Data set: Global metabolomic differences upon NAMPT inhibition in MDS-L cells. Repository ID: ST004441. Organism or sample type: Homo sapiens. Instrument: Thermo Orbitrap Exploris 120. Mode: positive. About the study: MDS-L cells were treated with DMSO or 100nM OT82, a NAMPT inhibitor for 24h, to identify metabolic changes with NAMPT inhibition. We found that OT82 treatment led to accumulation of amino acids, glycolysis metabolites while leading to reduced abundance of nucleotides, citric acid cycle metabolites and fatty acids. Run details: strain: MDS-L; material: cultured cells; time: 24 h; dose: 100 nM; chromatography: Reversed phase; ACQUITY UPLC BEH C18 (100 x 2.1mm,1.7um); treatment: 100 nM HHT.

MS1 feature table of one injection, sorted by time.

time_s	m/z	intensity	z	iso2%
65	203.008	7.8e4	-	-
65	146.081	4.5e4	-	-
65	183.988	2.8e4	-	-
66	101.011	6.8e4	-	-
66	134.973	4.2e4	-	-
66	170.488	2.9e4	-	-
66	109.023	8.4e4	-	-
66	228.943	3.4e4	-	-
66	251.888	3.1e4	-	-
66	88.509	1.5e5	-	-
66	93.034	2.7e4	-	-
67	116.962	7.3e4	-	-
67	100.029	3.2e4	-	-
67	79.498	3.4e4	-	-
68	101.012	6.9e4	-	-
68	303.884	4.6e5	-	-
68	231.916	3.5e5	-	-
68	292.376	3.0e5	-	-
68	275.889	2.9e5	-	-
68	137.988	2.4e5	-	-
68	266.884	2.4e5	-	-
68	238.928	2.2e5	-	-
68	255.376	1.8e5	-	-
68	259.402	1.3e5	-	-
68	273.892	1.2e5	-	-
68	232.980	1.1e5	-	-
68	252.886	8.9e4	-	-
68	355.855	8.0e4	-	-
68	265.886	7.4e4	-	-
68	148.958	7.3e4	-	-
68	291.378	7.3e4	-	-
68	278.872	7.3e4	-	-
68	261.891	7.2e4	-	-
68	230.918	7.0e4	-	-
68	174.944	6.8e4	-	-
68	264.381	6.8e4	-	-
68	293.855	6.6e4	-	-
68	189.959	6.6e4	-	-
68	270.910	6.2e4	-	-
68	169.977	6.1e4	-	-
68	301.887	6.0e4	-	-
68	290.380	5.7e4	-	-
68	177.477	5.4e4	-	-
68	254.378	4.9e4	-	-
68	170.469	4.8e4	-	-
68	257.408	4.4e4	-	-
68	184.947	4.3e4	-	-
68	172.996	4.1e4	-	-
68	327.860	3.9e4	-	-
68	145.930	3.3e4	-	-
68	232.417	3.3e4	-	-
68	345.826	3.0e4	-	-
68	183.987	2.9e4	-	-
68	523.767	2.8e4	-	-
68	99.531	3.3e5	-	-
68	210.933	1.6e5	-	-
68	256.938	5.0e4	-	-
68	146.982	5.0e4	-	-
68	166.943	3.0e4	-	-
68	255.411	2.9e4	-	-
69	77.999	1.8e5	-	-
69	161.096	2.8e4	-	-
69	68.993	9.0e4	-	-
70	99.011	5.4e4	-	-
70	319.955	4.8e4	-	-
70	207.985	4.3e4	-	-
70	78.999	6.8e4	-	-
70	101.012	6.7e4	-	-
70	110.522	1.1e5	-	-
70	259.402	6.9e4	-	-
70	112.528	1.6e5	-	-
70	90.009	1.3e5	-	-
70	110.542	1.0e5	-	-
70	148.019	6.1e4	-	-
70	102.509	5.2e4	-	-
70	114.017	3.3e4	-	-
70	85.065	3.2e4	-	-
70	200.991	3.0e4	-	-
70	173.081	3.0e4	-	-
70	116.524	2.9e4	-	-
71	99.014	3.5e5	-	-
71	112.520	6.8e4	-	-
71	97.992	3.0e4	-	-
71	131.904	1.3e5	-	-
71	145.035	9.8e4	-	-
71	369.352	4.9e4	-	-
71	172.006	3.1e4	-	-
72	131.974	2.5e5	-	-
72	91.028	1.3e5	-	-
72	143.997	1.1e5	-	-
72	165.983	3.8e4	-	-
72	97.534	2.8e4	-	-
72	90.009	1.4e5	-	-
72	405.239	1.1e5	-	-
72	146.982	3.9e4	-	-
73	89.002	3.0e4	-	-
73	283.370	2.7e4	-	-
73	183.988	3.7e4	-	-
73	273.097	9.6e4	-	-
73	150.014	7.2e4	-	-
73	135.907	4.6e4	-	-
73	91.009	3.7e4	-	-
73	120.027	3.7e4	-	-
74	143.040	9.2e4	-	-
74	110.522	1.1e5	-	-
74	101.012	5.5e4	-	-
74	200.991	3.2e4	-	-
75	99.034	4.7e4	-	-
75	112.520	5.3e4	-	-
76	101.012	6.8e4	-	-
76	120.024	6.5e4	-	-
76	167.055	3.9e4	-	-
76	114.964	2.8e4	-	-
77	110.522	7.9e4	-	-
77	146.982	3.1e4	-	-
77	445.120	6.2e4	-	-
78	87.081	4.3e5	-	-
78	130.905	1.0e5	-	-
78	121.065	4.6e5	-	-
79	73.532	1.3e5	-	-
79	83.536	1.0e5	-	-
79	92.504	3.1e4	-	-
79	237.955	2.9e4	-	-
79	269.138	1.0e5	1	-
79	128.019	4.1e4	-	-
79	198.001	4.1e4	-	-
79	120.089	6.4e4	-	-
79	135.081	5.9e4	-	-
80	90.009	1.5e5	-	-
80	183.988	3.9e4	-	-
80	142.961	2.7e4	-	-
80	99.044	9.4e4	-	-
80	172.996	3.6e4	-	-
80	371.101	3.4e4	-	-
81	118.528	2.3e5	-	-
81	88.023	1.1e5	-	-
81	129.055	7.0e4	-	-
81	139.963	5.1e4	-	-
81	112.021	2.8e4	-	-
81	101.011	6.6e4	-	-
81	102.553	4.6e4	-	-
81	146.982	4.1e4	-	-
81	145.930	2.8e4	-	-
82	69.070	5.6e4	-	-
82	97.515	3.5e5	-	-
82	104.542	7.6e4	-	-
82	255.232	5.9e4	-	-
82	95.044	3.4e4	-	-
82	70.013	4.1e5	-	-
82	151.035	7.8e4	-	-
82	107.020	4.9e4	-	-
83	297.082	1.4e5	-	-
83	83.086	5.9e4	-	-
83	93.034	3.0e4	-	-
83	185.989	3.0e4	-	-
83	103.039	1.6e5	-	-
83	110.522	1.1e5	-	-
83	176.013	9.2e4	-	-
83	71.029	6.5e4	-	-
83	157.085	3.0e4	-	-
83	158.003	3.5e5	-	-
83	101.012	7.3e4	-	-
84	157.013	6.6e4	-	-
84	146.982	3.3e4	-	-
84	200.991	2.9e4	-	-
84	127.075	2.9e4	-	-
85	125.986	2.3e5	-	-
85	110.522	7.9e4	-	-
85	105.016	3.3e4	-	-
85	87.004	2.9e5	-	-
85	183.988	3.9e4	-	-
85	172.994	3.3e4	-	-
85	146.982	2.9e4	-	-
86	283.263	6.1e4	-	-
86	111.969	5.6e4	-	-
86	120.081	1.2e5	-	-
86	172.097	2.8e4	-	-
86	102.092	5.6e4	-	-
86	92.522	5.3e4	-	-
86	299.062	5.3e4	-	-
86	183.988	3.7e4	-	-
86	302.886	2.8e4	-	-
87	101.096	1.8e5	-	-
87	84.081	1.1e5	-	-
87	128.071	7.9e4	-	-
87	87.044	4.2e4	-	-
87	570.713	2.9e4	-	-
87	251.888	2.7e4	-	-
87	167.977	2.9e4	-	-
87	133.905	5.2e4	-	-
87	146.053	4.7e4	-	-
87	133.050	3.7e4	-	-
87	124.039	1.2e5	-	-
87	88.076	8.0e4	-	-
87	170.488	2.9e4	-	-
88	608.089	4.1e4	-	-
88	173.081	2.9e4	-	-
88	130.008	7.7e4	-	-
88	106.086	5.7e4	-	-
88	289.966	4.5e4	-	-
88	146.982	3.5e4	-	-
88	298.082	3.0e4	-	-
89	90.055	9.2e4	-	-
89	301.474	5.1e4	-	-
89	122.019	3.0e4	-	-
89	82.022	4.5e4	-	-
89	162.998	7.9e4	-	-
89	112.520	7.3e4	-	-
89	200.991	3.1e4	-	-
89	201.927	3.0e4	-	-
89	142.962	2.8e4	-	-
90	83.038	9.7e4	-	-
90	163.965	3.4e4	-	-
90	167.013	9.6e4	-	-
90	128.904	1.3e5	-	-
90	223.064	1.1e5	-	-
90	163.060	4.3e4	-	-
90	183.988	3.4e4	-	-
90	90.009	1.3e5	-	-
90	101.012	6.9e4	-	-
90	172.996	5.0e4	-	-
91	159.969	3.3e5	-	-
91	146.982	3.2e4	-	-
91	120.027	4.5e4	-	-
91	86.506	4.4e4	-	-
91	199.996	3.7e4	-	-
91	161.970	9.6e4	-	-
92	110.522	7.8e4	-	-
92	186.076	3.8e4	-	-
92	146.982	3.2e4	-	-
92	145.954	3.1e4	-	-
92	258.404	3.0e4	-	-
92	181.996	2.8e4	-	-
92	139.982	6.0e4	-	-
92	112.039	2.9e4	-	-
93	86.060	2.7e4	-	-
93	183.988	3.9e4	-	-
93	190.993	2.7e4	-	-
93	110.522	7.4e4	-	-
93	218.984	2.8e4	-	-
94	113.060	4.2e4	-	-
94	82.022	3.7e4	-	-
94	302.886	2.7e4	-	-
94	606.921	5.2e4	-	-
94	183.988	4.0e4	-	-
95	76.039	8.0e4	-	-
95	140.069	2.8e4	-	-
95	117.055	9.3e4	-	-
95	83.039	4.4e4	-	-
96	163.133	3.3e4	-	-
96	107.518	3.0e4	-	-
96	115.039	1.1e5	-	-
96	92.504	3.3e4	-	-
96	146.981	2.8e4	-	-
96	200.990	3.4e4	-	-
97	156.066	3.3e4	-	-
97	102.055	1.6e5	-	-
97	143.070	2.8e4	-	-
98	143.034	1.1e5	-	-
98	246.370	1.1e5	-	-
98	113.528	9.4e4	-	-
98	110.522	7.9e4	-	-
98	327.860	3.3e4	-	-
98	546.784	2.9e4	-	-
98	204.967	4.6e5	-	-
98	236.939	4.2e5	-	-
98	273.892	4.0e5	2	-
98	175.942	3.9e5	-	-
98	266.884	3.8e5	-	-
98	255.376	3.8e5	-	-
98	159.962	3.7e5	-	-
98	317.900	3.3e5	1	-
98	137.988	3.0e5	-	-
98	238.431	2.9e5	-	-
98	184.961	2.7e5	1	-
98	299.889	2.7e5	-	-
98	301.887	2.4e5	2	-
98	177.477	1.9e5	-	-
98	96.961	1.9e5	-	-
98	270.887	1.9e5	-	-
98	254.949	1.9e5	-	-
98	291.378	1.8e5	-	-
98	259.402	1.8e5	-	-
98	508.828	1.7e5	1	-
98	217.003	1.7e5	-	-
98	174.977	1.6e5	-	-
98	261.891	1.5e5	-	-
98	264.381	1.4e5	-	-
98	483.796	1.4e5	-	-
98	128.951	1.4e5	-	-
98	169.998	1.4e5	-	-
98	252.886	1.3e5	-	-
98	293.855	1.3e5	-	-
98	501.807	1.2e5	-	-
98	154.967	1.1e5	-	-
98	226.954	1.1e5	-	-
98	285.400	1.1e5	-	-
98	483.817	1.1e5	-	-
98	182.962	1.1e5	-	-
98	490.817	1.1e5	-	-
98	117.935	1.1e5	-	-
98	495.797	1.0e5	-	-
98	170.469	1.0e5	-	-
98	272.894	1.0e5	-	-
98	513.807	1.0e5	-	-
98	283.370	1.0e5	-	-
98	270.910	1.0e5	-	-
98	254.378	1.0e5	-	-
98	265.886	1.0e5	-	-
98	457.817	1.0e5	-	-
98	208.944	9.8e4	-	-
98	345.895	9.6e4	-	-
98	153.959	9.6e4	-	-
98	271.894	9.4e4	-	-
98	465.806	9.3e4	-	-
98	187.957	9.2e4	-	-
98	355.855	9.0e4	-	-
98	302.886	9.0e4	-	-
98	276.897	8.6e4	-	-
98	480.833	8.5e4	-	-
98	168.472	8.4e4	-	-
98	128.971	8.2e4	-	-
98	146.982	8.1e4	-	-
98	290.379	8.1e4	-	-
98	570.713	7.6e4	-	-
98	294.884	7.6e4	-	-
98	294.897	7.5e4	-	-
98	300.889	7.5e4	-	-
98	292.877	7.5e4	-	-
98	448.291	7.4e4	-	-
98	189.008	7.4e4	-	-
98	322.879	7.3e4	-	-
98	154.475	7.2e4	-	-
98	242.949	7.1e4	-	-
98	280.868	7.0e4	-	-
98	224.989	7.0e4	-	-
98	494.812	7.0e4	-	-
98	259.894	6.9e4	-	-
98	197.993	6.6e4	-	-
98	527.834	6.6e4	-	-
98	250.397	6.5e4	-	-
98	145.929	6.5e4	-	-
98	112.976	6.4e4	-	-
98	125.964	6.4e4	-	-
98	201.973	6.2e4	-	-
98	306.892	6.2e4	-	-
98	157.964	6.1e4	-	-
98	287.889	6.1e4	-	-
98	449.791	6.1e4	-	-
98	155.003	5.9e4	-	-
98	177.967	5.8e4	-	-
98	88.004	5.8e4	-	-
98	245.439	5.7e4	-	-
98	481.817	5.7e4	-	-
98	331.916	5.5e4	-	-
98	566.719	5.4e4	-	-
98	181.951	5.4e4	-	-
98	258.887	5.2e4	-	-
98	258.404	5.1e4	-	-
98	289.905	5.0e4	-	-
98	159.959	5.0e4	-	-
98	155.975	5.0e4	-	-
98	256.947	4.9e4	-	-
98	142.967	4.9e4	-	-
98	439.807	4.8e4	-	-
98	267.385	4.8e4	-	-
98	262.857	4.8e4	-	-
98	466.818	4.8e4	-	-
98	146.961	4.7e4	-	-
98	249.939	4.7e4	-	-
98	278.872	4.6e4	-	-
98	184.485	4.5e4	-	-
98	190.003	4.4e4	-	-
98	203.972	4.4e4	-	-
98	299.384	4.3e4	-	-
98	229.425	4.3e4	-	-
98	140.477	4.2e4	-	-
98	214.004	4.2e4	-	-
98	166.943	4.2e4	-	-
98	462.823	4.2e4	-	-
98	282.897	4.2e4	-	-
98	85.029	4.1e4	-	-
98	237.433	4.0e4	-	-
98	217.999	4.0e4	-	-
98	484.828	4.0e4	-	-
98	257.408	4.0e4	-	-
98	250.383	4.0e4	-	-
98	526.839	4.0e4	-	-
98	184.947	3.8e4	-	-
98	264.886	3.8e4	-	-
98	150.456	3.8e4	-	-
98	251.888	3.6e4	-	-
98	153.956	3.5e4	-	-
98	183.988	3.5e4	-	-
98	221.994	3.4e4	-	-
98	295.852	3.4e4	-	-
98	131.967	3.3e4	-	-
98	304.385	3.3e4	-	-
98	506.833	3.2e4	-	-
98	249.970	3.2e4	-	-
